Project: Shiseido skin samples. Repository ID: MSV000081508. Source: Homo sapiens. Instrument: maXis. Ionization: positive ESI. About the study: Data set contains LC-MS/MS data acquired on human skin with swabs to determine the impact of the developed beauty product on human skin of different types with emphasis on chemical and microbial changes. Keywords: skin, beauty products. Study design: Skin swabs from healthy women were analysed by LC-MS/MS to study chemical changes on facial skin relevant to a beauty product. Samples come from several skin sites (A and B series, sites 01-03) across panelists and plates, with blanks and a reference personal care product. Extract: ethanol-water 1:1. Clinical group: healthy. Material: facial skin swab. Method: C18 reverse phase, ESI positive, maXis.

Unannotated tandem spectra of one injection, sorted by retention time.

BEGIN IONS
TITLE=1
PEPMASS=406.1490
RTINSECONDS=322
149.0355 6
157.0871 6
185.1481 6
207.0602 5
239.1282 16
242.9299 7
257.1431 18
258.1477 6
274.8858 7
275.1469 26
275.1759 11
275.7184 7
291.1226 9
293.1685 6
293.8622 6
302.8743 5
316.8553 6
341.2463 7
347.1215 12
347.1547 7
364.9798 7
365.1277 57
366.1273 10
367.1323 16
368.1299 8
369.1252 10
369.8021 5
374.1378 9
374.8270 5
383.1416 100
383.1772 14
383.2386 7
384.1525 13
399.8512 9
401.1546 14
402.1559 6
END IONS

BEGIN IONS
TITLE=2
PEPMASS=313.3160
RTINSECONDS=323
103.1210 10
105.0356 8
266.2202 16
268.2603 100
269.2643 32
276.1432 21
294.9184 12
311.1793 19
END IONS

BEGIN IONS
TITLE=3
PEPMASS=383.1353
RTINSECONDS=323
130.0724 6
136.1187 9
145.0999 3
146.9396 8
153.0543 12
173.0839 8
208.9964 6
239.1291 14
242.1375 7
257.1427 8
275.1483 30
275.3276 6
276.1581 7
281.0689 7
288.8874 12
293.1644 7
294.1562 5
295.1685 5
301.0611 7
311.1240 5
311.1712 3
317.1408 5
318.8760 10
327.0516 7
347.1159 22
351.7654 8
359.2485 5
365.1329 95
365.2017 8
365.2246 6
366.1342 24
366.3304 2
367.1303 11
368.1346 6
381.2516 8
383.1393 100
END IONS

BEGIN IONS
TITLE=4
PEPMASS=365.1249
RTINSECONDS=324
123.0750 13
165.9547 11
187.0907 11
207.8842 3
239.1329 17
240.1270 21
257.1368 53
257.3211 7
258.1460 11
260.9648 13
263.9384 2
272.7475 16
275.1486 41
275.1925 18
277.1803 22
282.3449 11
283.0063 2
293.1625 58
294.1719 22
303.2301 8
314.3138 6
327.0170 10
329.2516 11
344.9253 13
347.1325 17
348.1066 7
365.1302 100
END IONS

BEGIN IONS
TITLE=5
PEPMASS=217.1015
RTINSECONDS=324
99.0794 9
106.0349 11
114.9142 2
119.0351 2
157.0580 8
185.1015 13
215.0228 8
217.1038 100
END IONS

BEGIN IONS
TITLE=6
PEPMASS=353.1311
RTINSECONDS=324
99.1185 20
135.1134 30
149.9972 39
175.1350 20
289.2022 41
308.8965 14
312.0050 6
316.9155 16
346.1203 8
351.2069 23
353.1295 100
END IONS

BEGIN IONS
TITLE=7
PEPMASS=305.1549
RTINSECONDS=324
137.1266 15
145.9437 11
190.0097 13
265.1436 15
268.9226 4
286.9329 9
303.1772 9
303.3084 7
305.1528 100
END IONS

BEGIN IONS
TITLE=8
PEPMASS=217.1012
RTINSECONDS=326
140.0008 100
157.0788 35
180.9409 35
202.1295 11
215.0251 48
END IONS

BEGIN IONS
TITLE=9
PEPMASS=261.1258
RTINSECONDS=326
200.0670 13
221.1483 6
227.1006 10
243.2194 11
259.1691 13
261.1286 100
END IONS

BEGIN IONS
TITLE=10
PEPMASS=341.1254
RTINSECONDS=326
133.0976 26
136.9192 28
139.0746 29
154.9305 56
166.0350 33
172.9405 100
174.9716 55
190.9511 83
191.9581 28
195.0842 39
208.9538 22
209.1858 42
234.1463 23
252.8335 39
262.2535 17
274.1115 28
278.8571 32
299.1834 29
305.1066 16
306.0930 21
323.1202 23
323.2849 23
324.1265 17
329.8957 31
330.8836 25
339.2470 44
339.2822 23
END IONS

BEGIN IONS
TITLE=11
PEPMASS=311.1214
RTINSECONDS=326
142.9405 100
239.1497 70
245.1267 60
268.2702 72
268.9484 36
294.9177 36
308.9091 35
END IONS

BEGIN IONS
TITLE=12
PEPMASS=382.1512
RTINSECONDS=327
154.9521 31
172.9469 44
189.9679 44
190.9490 85
208.9707 44
211.9295 25
226.8602 41
232.9731 16
254.1023 36
255.0602 15
268.8815 36
305.1073 37
306.1042 19
312.0732 20
314.8427 31
320.2071 39
321.2377 45
323.1206 81
334.8658 26
341.1292 100
341.1792 31
341.8167 13
344.1460 38
345.1218 59
359.1011 24
359.1433 91
360.1441 51
364.1367 31
365.0636 36
370.9996 39
375.1201 19
377.1560 76
378.1400 41
380.2661 20
380.2942 46
382.1524 74
END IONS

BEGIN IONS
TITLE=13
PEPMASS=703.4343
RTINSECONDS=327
103.0756 8
117.0949 10
133.0808 10
147.0445 7
175.1522 8
177.1133 7
194.1243 8
249.1718 8
253.0553 6
267.1748 10
273.1509 7
276.1418 8
307.1900 9
312.2025 11
325.2172 10
330.8690 8
351.2265 9
377.1841 7
449.2688 8
467.8578 7
487.8253 6
490.3034 9
563.7826 11
586.0138 7
631.0015 8
645.3696 9
648.1061 14
690.3250 11
692.8488 10
700.2241 8
700.4227 18
700.9543 32
701.4117 11
701.4727 7
703.4312 100
END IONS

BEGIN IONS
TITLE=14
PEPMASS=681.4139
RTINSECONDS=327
103.0875 9
114.0909 9
129.0941 8
161.1135 14
173.0956 9
191.1279 13
201.0221 7
233.1783 9
235.1492 9
271.1472 7
283.1681 7
308.7970 8
329.1941 9
363.2101 7
393.1582 9
399.1730 7
424.8394 7
441.3076 7
463.2867 8
465.2594 9
494.9800 9
497.2088 8
530.3834 8
607.3847 8
621.0021 7
648.8118 7
669.5789 9
675.3356 8
678.4601 8
678.9480 17
679.2335 10
679.3739 11
679.4413 17
679.4781 19
679.5804 9
681.4127 100
END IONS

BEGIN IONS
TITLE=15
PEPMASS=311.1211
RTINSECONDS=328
142.9480 14
160.9508 6
162.9932 8
194.9073 13
211.1326 8
223.0924 5
245.8841 8
301.9062 9
304.8938 4
311.1247 100
END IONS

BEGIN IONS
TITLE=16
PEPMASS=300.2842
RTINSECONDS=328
165.1660 12
211.0617 17
263.0722 15
278.9313 15
281.2422 11
281.9292 15
282.2765 58
283.1695 8
283.2842 43
283.7261 3
286.0772 7
300.2859 100
END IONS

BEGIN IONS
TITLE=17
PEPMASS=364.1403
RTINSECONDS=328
121.1012 25
136.9170 25
155.9267 19
165.0620 6
172.9412 21
190.9520 42
196.9657 25
197.9857 28
208.9617 17
210.1772 19
211.8018 9
225.1483 17
231.0902 18
241.1366 24
264.8453 28
299.1231 4
305.1077 14
306.2751 28
309.0719 44
316.9501 21
320.8827 23
323.1252 44
323.3326 11
326.8619 25
341.1203 23
341.1676 22
341.2780 17
341.3558 38
343.1698 18
344.8783 17
345.1288 21
345.1632 14
359.1416 100
360.1504 21
END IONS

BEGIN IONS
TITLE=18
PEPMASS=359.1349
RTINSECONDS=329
136.9180 16
159.1186 7
172.9358 6
182.9354 7
190.9522 43
191.9549 5
208.9602 16
215.1795 8
241.1281 6
255.2271 5
261.1626 5
273.8356 7
295.0403 4
305.1241 11
306.1103 6
311.0837 6
323.1183 17
324.1250 2
327.8797 10
330.3780 8
341.1285 100
341.2446 6
341.3889 7
342.1320 8
342.1579 5
343.1243 16
359.1379 71
END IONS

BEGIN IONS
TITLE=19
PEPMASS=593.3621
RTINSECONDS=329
103.0747 35
117.0898 35
118.0974 8
147.0987 8
161.1151 21
205.1402 8
209.1234 18
238.1492 8
245.1400 7
254.8430 7
275.1797 11
291.1047 7
291.1942 10
292.8839 8
308.1824 8
312.1646 9
327.1134 9
335.1390 8
345.1971 8
369.3709 8
372.8842 8
417.2437 11
431.2589 14
434.9290 7
479.2781 8
490.2884 11
505.3015 7
522.5295 9
556.8164 7
557.0328 10
558.7761 8
578.6327 12
590.3473 8
590.8961 7
591.3926 21
593.3663 100
END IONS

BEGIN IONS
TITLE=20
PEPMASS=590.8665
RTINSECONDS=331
90.0633 42
103.0752 69
117.0871 57
131.0942 44
133.0837 100
161.1123 38
176.1391 48
177.1174 40
199.0907 32
205.1090 39
217.1537 48
235.1482 41
252.0870 49
260.9995 45
270.9170 32
272.9343 51
273.8472 38
301.1587 34
315.1602 42
318.3098 46
365.1516 42
382.7484 35
395.2689 42
397.2389 38
411.8006 38
415.3382 42
446.1931 37
448.7894 33
491.1892 40
498.7863 36
512.7006 41
513.8722 66
529.3236 43
568.3546 41
587.4174 41
589.2548 47
END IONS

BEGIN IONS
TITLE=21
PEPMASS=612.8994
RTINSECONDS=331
89.0539 72
103.0750 65
129.0907 64
161.1167 57
162.1191 74
174.0739 94
175.1326 100
177.1145 85
191.1240 76
223.1610 52
260.1542 65
274.8656 83
281.1678 61
281.1964 57
299.2200 89
303.1943 67
318.9237 56
371.8635 76
405.2582 85
412.3279 72
445.2763 60
457.1117 84
459.3068 56
480.8237 59
492.0331 53
498.3072 57
520.0272 64
533.3303 57
538.0877 63
562.2636 56
570.7212 55
586.7385 64
592.4945 80
598.9813 51
609.8101 79
610.4257 51
END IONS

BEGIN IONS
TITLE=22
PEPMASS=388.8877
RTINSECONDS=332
99.0806 82
173.1334 46
190.9533 70
199.0184 53
200.9174 59
203.0910 56
212.9095 41
222.1508 42
234.0684 64
245.0663 37
263.8785 79
272.0131 67
273.8571 49
283.2840 54
292.9067 46
293.0868 43
294.3545 59
295.8562 48
304.3304 64
313.2164 59
321.8129 75
330.3634 75
337.1088 36
350.8770 100
354.8826 51
356.6693 77
366.9735 38
368.8604 55
368.8904 84
368.9253 47
369.1643 51
370.8758 86
371.2820 42
373.1417 62
386.8887 91
387.2440 70
END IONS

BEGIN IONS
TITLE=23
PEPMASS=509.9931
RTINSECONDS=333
103.0727 45
117.0902 36
121.0869 27
131.0853 37
133.0832 44
154.0149 32
155.0681 31
169.0426 31
227.1220 31
229.9187 43
280.2022 39
293.2937 27
299.9245 32
321.9182 31
344.1974 34
350.8557 30
399.6805 33
404.4934 31
418.2301 38
418.8470 40
423.8644 29
424.4661 43
440.2819 28
441.1684 31
452.7834 31
454.8558 30
464.4985 34
480.4691 30
480.5440 37
490.4891 45
494.0792 30
495.2827 33
498.4874 39
499.5071 27
507.5005 100
508.3721 31
END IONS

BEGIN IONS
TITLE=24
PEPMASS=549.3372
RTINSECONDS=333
89.0578 19
103.0784 32
107.0831 17
117.0896 44
131.1077 24
133.0790 16
147.1007 27
168.0714 19
199.1704 16
251.1548 26
254.1722 20
272.0895 15
309.1143 36
315.1658 22
324.0088 16
335.1447 18
351.1300 46
355.1216 19
362.7819 21
369.1243 33
369.2614 23
370.1357 27
377.1187 17
377.2129 16
407.8639 18
437.1858 22
459.3066 22
483.2064 51
487.0075 26
526.9855 34
529.0030 19
530.1143 16
546.3248 21
546.8611 32
547.3626 21
549.3387 100
END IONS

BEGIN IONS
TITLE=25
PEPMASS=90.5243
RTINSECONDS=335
87.7572 34
88.0218 100
90.5240 37
END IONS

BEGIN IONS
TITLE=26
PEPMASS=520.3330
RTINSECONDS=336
86.0984 4
95.0080 9
103.0761 8
104.1086 3
170.9659 4
177.1064 3
184.0717 100
185.0721 5
186.0716 3
194.1469 3
195.0916 4
236.1209 3
242.1689 3
246.1491 3
260.0915 4
275.1275 3
317.1462 7
318.1323 3
319.0233 4
335.1477 5
346.8129 4
353.2189 3
395.4704 4
395.9803 4
430.8990 3
437.7697 5
498.5009 5
498.9913 3
502.3186 5
503.3339 3
507.4925 14
509.9981 5
516.5278 3
517.3973 3
518.6124 4
518.7952 3
END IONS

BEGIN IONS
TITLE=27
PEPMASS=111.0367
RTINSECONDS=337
97.0306 100
END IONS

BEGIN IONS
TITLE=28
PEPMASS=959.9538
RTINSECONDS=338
174.0799 11
303.0742 12
571.9428 4
600.3105 10
623.4957 4
653.7865 13
660.6743 8
671.3535 11
694.7779 14
721.0184 5
721.9456 4
732.4573 15
756.6512 14
761.6463 13
765.4618 15
816.0670 8
837.7266 3
840.4991 10
841.6621 4
850.7307 22
852.9136 9
856.6215 5
858.5491 6
868.0138 7
874.6000 12
875.8483 4
902.9733 2
914.9375 11
922.0497 6
929.6502 4
940.9251 13
942.5206 4
945.2126 5
957.5435 16
959.9672 100
END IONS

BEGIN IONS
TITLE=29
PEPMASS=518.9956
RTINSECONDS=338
124.0462 24
171.0065 17
184.0723 100
219.0630 29
233.0801 43
234.0766 24
248.9134 36
258.2755 21
259.2906 26
269.1393 18
275.1290 66
317.1310 41
324.8034 24
327.0546 18
334.9051 17
335.1408 45
335.1896 20
336.1413 21
359.8787 29
394.2593 16
395.4840 51
422.8252 19
433.8713 20
449.3108 18
455.7908 21
493.5562 33
498.4755 30
498.5139 20
499.0023 25
507.5016 59
509.5545 19
510.5071 27
516.3496 18
516.9919 18
517.3141 26
517.4175 21
END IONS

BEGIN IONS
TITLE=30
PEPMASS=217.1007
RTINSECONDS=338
139.0053 9
192.9614 5
217.1017 100
END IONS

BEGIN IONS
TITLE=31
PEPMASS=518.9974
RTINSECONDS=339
133.0872 28
191.1317 15
193.1435 19
212.9529 22
229.9188 12
247.0866 15
263.1954 22
275.1592 15
291.9340 15
317.1298 13
320.9122 18
323.9341 12
360.9224 20
371.3622 20
377.8883 17
392.7800 17
420.8071 23
426.1337 17
433.9337 16
441.9957 13
450.9832 11
452.9403 16
454.3544 26
457.8267 28
477.3165 20
488.9331 21
492.9064 19
498.0835 13
498.3257 13
498.4934 31
507.5048 100
508.0002 30
516.4938 15
516.6262 23
517.0056 16
END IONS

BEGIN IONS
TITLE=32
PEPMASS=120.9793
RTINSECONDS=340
84.9598 100
88.0216 12
102.9705 21
120.9801 42
END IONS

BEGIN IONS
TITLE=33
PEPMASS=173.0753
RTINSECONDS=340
148.9810 13
153.9741 5
156.9604 28
167.9573 18
173.0753 100
END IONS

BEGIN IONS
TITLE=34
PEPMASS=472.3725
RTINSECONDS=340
103.0744 9
131.1035 9
133.0990 10
177.1129 12
196.1326 7
212.9147 5
271.2032 12
272.2373 1
303.1457 7
313.1699 13
314.8130 6
327.1324 7
332.2828 8
337.8423 8
338.8879 11
356.8816 9
366.3089 12
374.7978 9
378.0023 7
405.1554 6
411.3296 1
413.3757 7
415.8475 9
416.1686 4
416.3611 7
428.8306 5
434.1438 4
445.0552 7
454.3564 4
454.4031 5
455.3741 10
455.8283 10
457.2256 7
458.1307 3
470.2567 10
472.3739 100
END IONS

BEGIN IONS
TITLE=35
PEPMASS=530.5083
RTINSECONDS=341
173.1170 27
174.1316 32
188.0261 18
198.9679 25
200.0859 21
227.2009 24
261.9066 18
270.1457 5
271.9266 22
272.9172 16
276.0810 19
293.1351 5
310.2766 18
348.9991 43
351.3708 18
372.4162 30
373.1524 9
377.9776 11
394.8384 28
458.7600 26
463.4964 22
489.4250 11
494.7955 11
498.4911 40
499.0007 16
506.8298 23
507.0000 18
507.4951 100
512.3376 10
512.9950 16
513.2986 14
519.5120 14
525.3015 17
END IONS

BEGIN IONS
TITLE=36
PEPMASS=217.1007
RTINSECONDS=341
154.5422 3
174.9781 18
217.1013 100
END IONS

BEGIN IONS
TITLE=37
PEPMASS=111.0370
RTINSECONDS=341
79.0145 36
88.0228 100
92.9396 13
93.0157 25
99.0140 54
END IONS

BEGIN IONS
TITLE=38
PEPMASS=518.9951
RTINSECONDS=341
104.1054 24
126.0064 4
167.0348 4
168.0340 6
184.0714 100
184.1125 4
212.9267 3
246.9242 3
250.9102 7
258.1169 3
330.9640 3
332.1187 4
345.2134 3
349.8722 3
351.1797 3
385.2059 3
395.9903 3
399.8729 3
403.0062 3
428.4489 4
460.0031 3
464.9250 3
467.6968 3
476.2206 3
479.0299 4
498.4820 10
498.5217 4
498.9927 4
502.2184 3
502.3232 6
503.3231 3
504.7452 4
507.5002 24
507.9943 6
516.4979 3
517.2613 4
END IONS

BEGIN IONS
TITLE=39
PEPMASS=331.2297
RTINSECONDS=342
83.0218 9
131.0473 11
200.0546 12
232.0855 8
247.9311 8
257.1423 9
262.1719 7
265.0735 8
271.2050 100
272.2004 13
277.1689 8
285.1604 10
295.2453 9
297.1717 4
312.9307 16
331.2300 14
END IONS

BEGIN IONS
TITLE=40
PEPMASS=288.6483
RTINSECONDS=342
104.1039 26
121.0964 7
123.1193 22
131.0054 46
133.1043 32
149.1211 8
167.0220 27
184.0752 62
192.9794 21
204.1170 24
208.0012 35
208.0667 24
215.7697 13
224.1017 26
228.9770 27
240.1024 100
240.9455 32
248.0082 34
250.1027 6
258.0427 14
266.9548 13
279.7812 5
287.0952 10
END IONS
